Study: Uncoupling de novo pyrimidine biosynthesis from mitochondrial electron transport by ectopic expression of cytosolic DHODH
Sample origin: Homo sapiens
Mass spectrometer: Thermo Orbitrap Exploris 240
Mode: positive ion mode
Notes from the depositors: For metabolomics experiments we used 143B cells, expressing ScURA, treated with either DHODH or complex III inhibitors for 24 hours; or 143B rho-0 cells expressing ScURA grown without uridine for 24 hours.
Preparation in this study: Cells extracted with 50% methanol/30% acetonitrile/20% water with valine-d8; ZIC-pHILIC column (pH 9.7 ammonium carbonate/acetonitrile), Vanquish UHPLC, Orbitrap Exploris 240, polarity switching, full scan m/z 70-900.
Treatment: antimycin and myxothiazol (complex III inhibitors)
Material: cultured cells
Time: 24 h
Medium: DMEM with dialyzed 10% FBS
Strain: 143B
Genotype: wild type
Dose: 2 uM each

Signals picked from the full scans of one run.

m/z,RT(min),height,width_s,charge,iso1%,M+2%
382.866,9.78,1.7e5,5,-,-,-
164.930,9.78,1.7e5,9,-,-,-
659.903,9.78,1.2e5,8,-,-,-
744.680,9.80,5.6e5,23,-,-,-
779.337,9.80,3.6e5,27,-,-,-
234.077,9.80,3.0e5,121,-,-,-
779.974,9.80,2.1e5,9,-,-,-
682.875,9.80,9.8e4,18,-,-,-
714.560,9.81,9.6e5,52,3,79,-
744.863,9.81,3.9e5,40,-,-,-
779.884,9.81,3.0e5,21,-,-,-
188.116,9.81,1.8e5,11,-,-,-
857.270,9.81,1.8e5,49,-,-,-
375.224,9.81,1.1e5,11,-,-,-
714.476,9.83,5.8e5,49,3,154,-
779.702,9.83,5.5e5,55,-,-,-
203.150,9.83,5.2e5,12,1,8,-
714.393,9.83,3.2e5,26,-,-,-
818.947,9.83,2.4e5,22,-,-,-
857.571,9.83,2.0e5,27,-,-,-
744.407,9.83,1.8e5,17,-,-,-
745.136,9.83,1.5e5,22,-,-,-
218.984,9.83,1.2e5,27,-,-,-
659.980,9.83,1.1e5,24,-,-,-
714.643,9.85,1.2e6,53,-,-,-
263.087,9.85,4.2e5,9,1,11,-
819.449,9.85,1.1e5,25,-,-,-
857.772,9.85,9.1e4,38,-,-,-
841.451,9.85,9.0e4,10,-,-,-
203.007,9.85,7.9e4,26,-,-,-
714.727,9.86,1.2e6,42,-,-,-
245.077,9.86,1.6e5,9,-,-,-
285.069,9.86,1.2e5,9,-,-,-
233.655,9.86,1.1e5,15,-,-,-
744.589,9.88,5.1e5,26,-,-,-
715.061,9.88,4.1e5,25,-,-,-
659.671,9.88,1.5e5,35,-,-,-
293.134,9.88,1.4e5,8,-,-,-
262.897,9.88,8.9e4,12,-,-,-
621.194,9.88,8.0e4,5,-,-,-
249.072,9.89,8.6e5,9,1,8,-
248.077,9.89,7.0e5,9,1,11,10
779.793,9.89,4.1e5,49,-,-,-
271.054,9.89,2.8e5,9,-,-,-
775.426,9.89,2.0e5,13,-,-,-
682.791,9.89,1.2e5,21,-,-,-
364.203,9.89,1.2e5,14,-,-,-
660.134,9.89,7.9e4,7,-,-,-
745.045,9.91,2.3e5,21,-,-,-
723.932,9.91,1.3e5,13,-,-,-
715.312,9.91,8.5e4,7,-,-,-
744.498,9.92,3.6e5,31,-,-,-
857.471,9.92,1.9e5,39,-,-,-
819.048,9.94,3.1e5,29,-,-,-
659.748,9.94,1.6e5,21,-,-,-
818.847,9.94,1.6e5,15,2,127,-
164.920,9.94,8.0e4,23,-,-,-
789.012,9.96,1.9e5,8,-,-,-
779.246,9.96,1.6e5,25,-,-,-
528.940,9.96,9.1e4,12,-,-,-
502.003,9.97,7.1e5,11,1,9,-
299.014,9.97,5.6e5,10,-,-,-
506.958,9.97,3.6e5,11,1,11,-
723.597,9.97,8.9e4,15,-,-,-
775.714,9.97,8.5e4,7,-,-,-
259.021,9.99,9.4e5,9,1,7,-
484.976,9.99,6.1e5,11,1,11,-
142.939,9.99,3.4e5,15,-,-,-
277.032,9.99,2.8e5,9,-,-,-
262.888,9.99,2.3e5,13,-,-,-
857.170,9.99,1.4e5,39,-,-,-
137.983,9.99,1.2e5,8,-,-,-
418.963,9.99,1.2e5,11,-,-,-
682.708,9.99,1.1e5,25,-,-,-
318.903,9.99,1.0e5,17,-,-,-
294.058,9.99,9.2e4,7,-,-,-
252.977,9.99,7.8e4,6,-,-,-
845.866,10.00,9.9e4,5,-,-,-
775.283,10.02,1.4e5,18,-,-,-
775.355,10.02,1.3e5,41,-,-,-
289.981,10.03,4.3e5,12,1,10,46
834.766,10.03,1.2e5,7,-,-,-
768.878,10.03,1.1e5,46,-,-,-
835.151,10.03,1.0e5,8,-,-,-
777.418,10.03,8.9e4,6,-,-,-
218.975,10.03,8.4e4,12,-,-,-
444.032,10.05,8.2e5,16,1,10,-
164.128,10.05,1.9e5,33,-,-,-
290.978,10.05,1.2e5,10,-,-,-
194.085,10.06,1.3e6,12,-,-,-
466.014,10.06,1.8e5,16,-,-,-
723.665,10.06,1.5e5,39,-,-,-
215.016,10.06,1.4e5,11,-,-,-
331.007,10.06,1.3e5,10,-,-,-
387.957,10.06,1.1e5,13,-,-,-
769.061,10.08,2.2e5,25,-,-,-
768.969,10.11,1.9e5,19,-,-,-
262.897,10.11,9.7e4,9,-,-,-
243.026,10.13,2.2e5,11,-,-,-
882.879,10.13,9.5e4,7,-,-,-
897.146,10.13,8.5e4,11,-,-,-
362.985,10.14,3.4e5,14,-,-,-
225.016,10.14,9.7e4,12,-,-,-
724.066,10.14,9.4e4,14,-,-,-
845.442,10.14,7.7e4,9,-,-,-
341.003,10.16,3.8e5,17,-,-,-
845.227,10.16,9.3e4,11,-,-,-
704.889,10.16,8.8e4,49,-,-,-
194.085,10.17,1.3e6,6,-,-,-
606.085,10.17,5.3e5,10,1,21,-
704.973,10.17,2.4e5,15,-,-,-
628.067,10.17,1.6e5,9,-,-,-
384.967,10.17,1.3e5,9,-,-,-
769.607,10.17,1.0e5,6,-,-,-
185.128,10.19,7.9e5,15,2,23,-
483.992,10.19,3.7e5,12,-,-,-
775.641,10.19,1.6e5,16,-,-,-
505.974,10.19,1.0e5,12,-,-,-
835.381,10.19,7.8e4,11,-,-,-
835.074,10.20,1.4e5,17,-,-,-
218.984,10.20,1.3e5,33,-,-,-
776.879,10.20,1.1e5,7,-,-,-
775.211,10.20,1.1e5,18,-,-,-
775.784,10.20,8.8e4,20,-,-,-
660.057,10.20,7.9e4,10,-,-,-
789.212,10.20,7.8e4,7,-,-,-
780.066,10.22,1.1e5,17,-,-,-
834.920,10.24,1.2e5,11,-,-,-
789.078,10.24,1.2e5,36,-,-,-
881.333,10.24,8.0e4,5,-,-,-
189.160,10.25,1.1e6,11,1,9,-
769.152,10.25,3.3e5,27,-,-,-
769.243,10.25,3.3e5,13,-,-,-
705.056,10.25,2.7e5,31,-,-,-
357.250,10.25,2.5e5,13,-,-,-
834.997,10.25,1.9e5,9,-,-,-
723.798,10.25,1.6e5,11,-,-,-
179.128,10.25,1.3e5,14,-,-,-
240.143,10.25,1.3e5,324,-,-,-
835.150,10.25,1.2e5,13,-,-,-
212.090,10.25,9.8e4,14,-,-,-
777.418,10.25,8.1e4,17,-,-,-
659.979,10.25,8.0e4,15,-,-,-
789.012,10.27,1.8e5,8,-,-,-
715.144,10.27,1.7e5,15,-,-,-
882.807,10.27,1.5e5,7,-,-,-
769.516,10.27,1.5e5,26,-,-,-
705.557,10.27,1.1e5,49,-,-,-
897.531,10.27,9.3e4,7,-,-,-
834.842,10.28,2.2e5,11,-,-,-
723.731,10.28,1.7e5,18,-,-,-
448.024,10.28,1.2e5,11,-,-,-
371.014,10.28,1.1e5,11,-,-,-
696.246,10.28,9.1e4,12,-,-,-
705.307,10.30,3.5e5,32,-,-,-
705.390,10.30,2.6e5,14,-,-,-
723.998,10.30,1.1e5,18,-,-,-
835.228,10.30,1.1e5,13,-,-,-
845.012,10.30,1.1e5,18,-,-,-
897.146,10.30,9.0e4,7,-,-,-
682.958,10.30,8.9e4,10,-,-,-
306.084,10.30,8.7e4,8,-,-,-
442.017,10.30,8.0e4,11,-,-,-
611.179,10.31,9.7e5,7,1,20,-
705.140,10.31,5.1e5,36,-,-,-
409.157,10.31,4.0e5,9,1,19,-
288.083,10.31,2.4e5,10,-,-,-
769.334,10.31,2.2e5,27,-,-,-
289.067,10.31,1.9e5,9,-,-,-
769.425,10.31,1.8e5,9,-,-,-
504.039,10.31,1.6e5,13,-,-,-
307.090,10.31,1.5e5,9,-,-,-
845.154,10.31,1.5e5,11,-,-,-
739.950,10.31,8.9e4,15,-,-,-
148.060,10.33,6.3e5,10,-,-,-
344.049,10.33,6.1e5,10,1,11,-
350.057,10.33,3.6e5,11,-,-,-
539.163,10.33,2.1e5,11,-,-,-
655.143,10.33,1.7e5,7,-,-,-
739.699,10.33,1.3e5,31,-,-,-
845.370,10.33,1.3e5,19,2,58,-
526.021,10.33,1.1e5,12,-,-,-
70.351,10.33,1.1e5,7,-,-,-
362.013,10.33,8.6e4,10,-,-,-
705.223,10.35,4.0e5,29,-,-,-
448.034,10.35,3.0e5,13,-,-,-
775.570,10.35,1.5e5,26,-,-,-
285.200,10.35,1.0e5,73,-,-,-
470.016,10.35,1.0e5,12,-,-,-
517.181,10.35,8.0e4,7,-,-,-
705.474,10.36,2.0e5,11,-,-,-
846.066,10.36,1.7e5,13,-,-,-
775.138,10.36,1.1e5,12,-,-,-
777.341,10.36,1.0e5,9,-,-,-
788.745,10.36,9.6e4,19,-,-,-
213.639,10.36,9.3e4,11,-,-,-
306.075,10.36,9.0e4,12,-,-,-
779.337,10.38,2.7e5,4,-,-,-
788.811,10.38,2.0e5,14,-,-,-
434.985,10.38,1.7e5,12,-,-,-
842.286,10.38,9.3e4,11,-,-,-
424.102,10.39,1.7e5,8,-,-,-
845.083,10.39,1.6e5,17,-,-,-
789.279,10.39,8.2e4,15,-,-,-
739.511,10.41,9.5e4,8,-,-,-
882.951,10.41,8.4e4,7,-,-,-
243.158,10.42,4.1e5,15,2,34,-
788.945,10.42,1.9e5,18,-,-,-
203.007,10.42,8.9e4,33,-,-,-
834.843,10.44,1.1e5,4,-,-,-
715.228,10.44,8.9e4,18,-,-,-
236.957,10.44,8.0e4,65,-,-,-
142.948,10.45,2.3e5,32,-,-,-
788.878,10.45,2.2e5,11,-,-,-
739.448,10.45,1.3e5,11,-,-,-
383.014,10.45,8.3e4,8,-,-,-
262.907,10.47,1.5e5,13,-,-,-
833.209,10.47,1.2e5,13,-,-,-
881.275,10.47,8.0e4,8,-,-,-
164.930,10.49,1.3e5,14,-,-,-
146.165,10.50,2.8e5,8,-,-,-
275.038,10.50,1.1e5,9,-,-,-
739.886,10.52,1.7e5,4,-,-,-
739.824,10.52,1.5e5,24,-,-,-
155.079,10.52,1.5e5,8,-,-,-
331.043,10.52,1.4e5,9,-,-,-
845.298,10.52,1.0e5,57,-,-,-
115.087,10.53,1.1e6,10,-,-,-
70.065,10.53,3.3e5,12,-,-,-
344.185,10.53,3.1e5,8,-,-,-
882.664,10.53,1.8e5,12,-,-,-
845.226,10.53,1.3e5,10,-,-,-
177.061,10.53,1.2e5,11,-,-,-
373.015,10.53,8.4e4,7,-,-,-
882.592,10.56,1.8e5,14,-,-,-
739.762,10.56,1.6e5,11,-,-,-
775.498,10.56,1.5e5,15,-,-,-
857.169,10.56,8.8e4,19,-,-,-
713.132,10.60,1.5e5,8,-,-,-
842.202,10.60,1.3e5,9,-,-,-
823.954,10.60,1.2e5,24,-,-,-
846.165,10.60,1.0e5,8,-,-,-
678.072,10.60,1.0e5,9,-,-,-
896.994,10.60,8.3e4,10,-,-,-
405.010,10.61,6.4e5,11,1,11,-
603.024,10.61,4.4e5,13,1,16,-
833.138,10.61,1.6e5,7,-,-,-
897.301,10.61,1.0e5,11,-,-,-
598.068,10.63,1.2e6,11,1,19,5
656.088,10.63,2.5e5,8,-,-,-
625.006,10.63,1.3e5,14,-,-,-
739.511,10.63,1.1e5,14,-,-,-
581.042,10.64,2.0e5,10,-,-,-
422.036,10.64,1.9e5,11,-,-,-
882.952,10.64,1.3e5,12,-,-,-
777.341,10.64,1.1e5,15,-,-,-
581.005,10.64,1.1e5,12,-,-,-
721.946,10.64,1.1e5,13,-,-,-
144.102,10.64,9.7e4,17,-,-,-
563.978,10.66,5.2e5,11,1,26,14
567.962,10.66,3.0e5,16,-,-,-
643.944,10.66,1.4e5,14,-,-,-
621.942,10.66,9.8e4,13,1,53,-
659.825,10.66,8.0e4,9,-,-,-
545.980,10.67,1.1e6,14,1,12,-
161.128,10.67,6.6e5,14,1,8,-
111.055,10.67,2.7e5,4,-,-,-
561.944,10.67,2.7e5,12,-,-,-
108.056,10.67,2.7e5,5,-,-,-
545.968,10.67,2.5e5,13,-,-,-
196.118,10.67,2.3e5,42,-,-,-
596.945,10.67,2.0e5,12,1,60,38
789.146,10.67,1.6e5,21,-,-,-
739.574,10.67,1.5e5,10,-,-,-
562.994,10.67,1.4e5,14,-,-,-
583.926,10.67,1.1e5,12,-,-,-
585.960,10.67,1.0e5,13,-,-,-
620.945,10.67,8.2e4,11,-,-,-
699.962,10.69,1.8e5,12,-,-,-
569.056,10.69,9.0e4,14,-,-,-
845.155,10.70,1.5e5,6,-,-,-
220.133,10.70,1.1e5,311,-,-,-
778.437,10.70,1.0e5,7,-,-,-
739.699,10.72,1.4e5,7,-,-,-
746.086,10.72,1.1e5,8,-,-,-
744.771,10.72,8.6e4,8,-,-,-
778.306,10.73,8.2e4,5,-,-,-
788.744,10.75,1.5e5,7,-,-,-
833.351,10.75,9.2e4,7,-,-,-
857.271,10.75,8.4e4,6,-,-,-
665.925,10.75,7.8e4,15,-,-,-
834.843,10.77,9.1e4,11,-,-,-
240.144,10.78,1.1e5,47,-,-,-
156.991,10.80,2.5e5,185,-,-,-
111.055,10.80,2.3e5,4,-,-,-
108.056,10.80,2.3e5,4,-,-,-
115.964,10.80,1.2e5,235,-,-,-
158.986,10.80,9.8e4,104,-,-,-
137.067,10.80,8.6e4,46,-,-,-
137.068,10.81,1.8e5,30,-,-,-
739.825,10.81,1.1e5,10,-,-,-
138.068,10.83,1.6e5,37,-,-,-
882.664,10.83,1.0e5,9,-,-,-
420.970,10.84,8.4e4,20,-,-,-
777.032,10.86,8.5e4,7,-,-,-
262.907,10.87,1.2e5,19,-,-,-
164.930,10.89,1.5e5,26,-,-,-
209.033,10.91,1.7e5,64,-,-,-
852.621,10.91,8.4e4,17,-,-,-
852.526,10.94,1.2e5,7,-,-,-
128.954,10.94,1.2e5,23,-,-,-
309.973,10.94,9.9e4,28,-,-,-
845.012,10.94,7.8e4,10,-,-,-
723.799,10.95,1.3e5,5,-,-,-
813.865,10.95,1.0e5,20,-,-,-
780.263,10.97,9.4e4,15,-,-,-
340.894,11.00,1.4e5,22,-,-,-
815.548,11.00,1.0e5,10,-,-,-
318.912,11.00,9.2e4,23,-,-,-
786.685,11.01,9.4e4,13,-,-,-
821.595,11.01,8.8e4,7,-,-,-
897.301,11.01,8.1e4,17,-,-,-
178.059,11.01,8.0e4,36,-,-,-
769.243,11.01,7.9e4,21,-,-,-
139.018,11.03,1.4e5,251,-,-,-
777.187,11.03,1.3e5,12,-,-,-
830.700,11.03,1.0e5,8,-,-,-
813.638,11.03,9.9e4,9,-,-,-
253.023,11.05,2.9e5,71,-,-,-
830.901,11.06,1.1e5,9,-,-,-
780.132,11.06,1.1e5,21,-,-,-
203.007,11.06,8.2e4,25,-,-,-
157.988,11.08,9.7e4,206,-,-,-
216.632,11.08,8.7e4,14,-,-,-
255.098,11.09,6.0e5,20,1,13,-
156.079,11.09,1.6e5,3,-,-,-
137.075,11.09,1.0e5,11,-,-,-
778.437,11.09,1.0e5,14,-,-,-
418.881,11.09,1.0e5,18,-,-,-
821.459,11.09,9.0e4,12,-,-,-
821.549,11.09,8.0e4,11,-,-,-
833.066,11.09,8.0e4,22,-,-,-
813.593,11.11,1.0e5,7,-,-,-
251.989,11.11,9.9e4,31,-,-,-
894.851,11.12,1.3e5,11,-,-,-
255.018,11.12,1.2e5,66,-,-,-
752.699,11.12,9.3e4,8,-,-,-
550.881,11.12,8.7e4,11,-,-,-
833.209,11.14,7.8e4,11,-,-,-
897.149,11.16,1.1e5,34,-,-,-
854.382,11.17,8.8e4,7,-,-,-
156.079,11.19,1.7e5,4,-,-,-
714.560,11.20,1.8e5,8,-,-,-
778.349,11.20,1.4e5,13,-,-,-
852.239,11.20,1.2e5,18,-,-,-
778.480,11.20,9.1e4,5,-,-,-
775.352,11.20,8.5e4,10,-,-,-
188.176,11.22,1.8e5,33,-,-,-
882.880,11.22,1.8e5,16,-,-,-
852.478,11.22,1.1e5,21,-,-,-
895.149,11.22,8.6e4,10,-,-,-
322.077,11.23,6.5e5,10,-,-,-
344.059,11.23,2.3e5,10,-,-,-
813.638,11.23,1.5e5,6,-,-,-
882.808,11.23,1.5e5,7,-,-,-
881.276,11.23,8.9e4,11,-,-,-
358.102,11.25,1.2e5,17,-,-,-
834.842,11.25,9.0e4,7,-,-,-
213.094,11.25,7.8e4,4,-,-,-
169.095,11.27,3.3e5,15,-,-,-
191.077,11.27,3.0e5,17,-,-,-
367.041,11.27,2.9e5,18,-,-,-
340.190,11.27,1.8e5,12,-,-,-
129.102,11.27,1.2e5,15,-,-,-
882.593,11.27,1.2e5,23,-,-,-
226.086,11.27,1.2e5,16,-,-,-
104.071,11.28,1.4e6,34,-,-,-
146.165,11.28,7.3e5,14,1,8,-
778.437,11.28,1.6e5,13,-,-,-
157.074,11.28,1.2e5,40,-,-,-
833.208,11.28,1.2e5,8,-,-,-
289.054,11.28,9.7e4,17,-,-,-
852.525,11.28,8.2e4,11,-,-,-
780.395,11.28,7.9e4,13,-,-,-
323.077,11.30,3.2e5,15,-,-,-
469.182,11.30,1.8e5,12,-,-,-
102.091,11.30,1.2e5,21,-,-,-
824.152,11.30,1.0e5,6,-,-,-
491.164,11.30,9.8e4,10,-,-,-
860.717,11.30,9.3e4,8,-,-,-
779.337,11.30,9.3e4,5,-,-,-
293.218,11.30,9.3e4,10,-,-,-
378.997,11.30,9.1e4,19,-,-,-
244.059,11.30,8.5e4,15,-,-,-
158.081,11.30,8.5e4,81,-,-,-
788.811,11.30,8.2e4,14,-,-,-
345.059,11.31,9.3e5,18,1,9,-
84.081,11.31,7.1e5,16,-,-,-
128.071,11.31,1.8e5,41,-,-,-
897.148,11.31,1.6e5,24,-,-,-
